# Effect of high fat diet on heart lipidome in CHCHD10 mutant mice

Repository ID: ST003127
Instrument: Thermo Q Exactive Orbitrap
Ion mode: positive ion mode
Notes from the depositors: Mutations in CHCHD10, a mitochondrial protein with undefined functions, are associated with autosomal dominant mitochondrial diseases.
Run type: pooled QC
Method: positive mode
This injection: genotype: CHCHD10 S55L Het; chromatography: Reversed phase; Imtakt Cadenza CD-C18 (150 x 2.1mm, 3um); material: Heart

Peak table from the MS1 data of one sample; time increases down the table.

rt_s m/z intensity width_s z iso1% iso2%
1321 381.2990 5.3e5 8 - - -
1321 696.6094 4.6e5 14 1 58 -
1321 1195.8101 4.2e5 14 1 64 -
1321 572.5751 4.2e5 10 - - -
1321 674.5760 4.0e5 13 - - -
1321 738.6590 4.0e5 8 - - -
1321 383.3147 3.9e5 11 - - -
1321 950.7986 3.9e5 25 1 63 -
1323 818.7169 5.8e6 10 1 29 -
1323 721.7163 1.6e6 10 1 54 -
1323 821.6971 8.5e5 10 1 49 -
1323 908.7036 6.9e5 13 - - -
1323 808.6468 6.6e5 8 - - -
1323 675.4954 5.6e5 10 1 56 -
1323 724.6435 5.0e5 8 - - -
1323 549.4880 4.3e5 8 - - -
1323 933.7150 3.9e5 14 - - -
1324 794.6848 3.8e6 8 1 64 15
1324 828.6460 1.2e6 11 1 66 -
1324 678.6498 1.2e6 10 1 55 -
1324 850.6535 1.0e6 7 - - -
1324 632.6321 6.5e5 8 1 46 -
1325 666.6848 3.0e6 8 1 48 14
1325 1054.8026 2.2e6 14 1 81 31
1325 851.6957 1.5e6 7 1 48 -
1325 652.6721 1.4e6 8 1 49 -
1325 651.6495 1.3e6 7 - - -
1325 928.7588 1.3e6 14 1 69 -
1325 638.6562 1.1e6 8 1 39 -
1325 1186.1867 1.1e6 6 1 77 -
1325 856.7127 9.5e5 10 1 57 -
1325 1059.7575 9.0e5 12 1 69 -
1325 843.6779 6.4e5 10 - - -
1325 310.3099 6.1e5 8 - - -
1325 650.6435 5.9e5 8 - - -
1325 832.7042 4.9e5 12 - - -
1325 387.2885 3.8e5 11 - - -
1327 782.6852 9.8e5 14 1 67 -
1327 601.5180 9.0e5 11 1 47 -
1327 884.7068 8.9e5 8 - - -
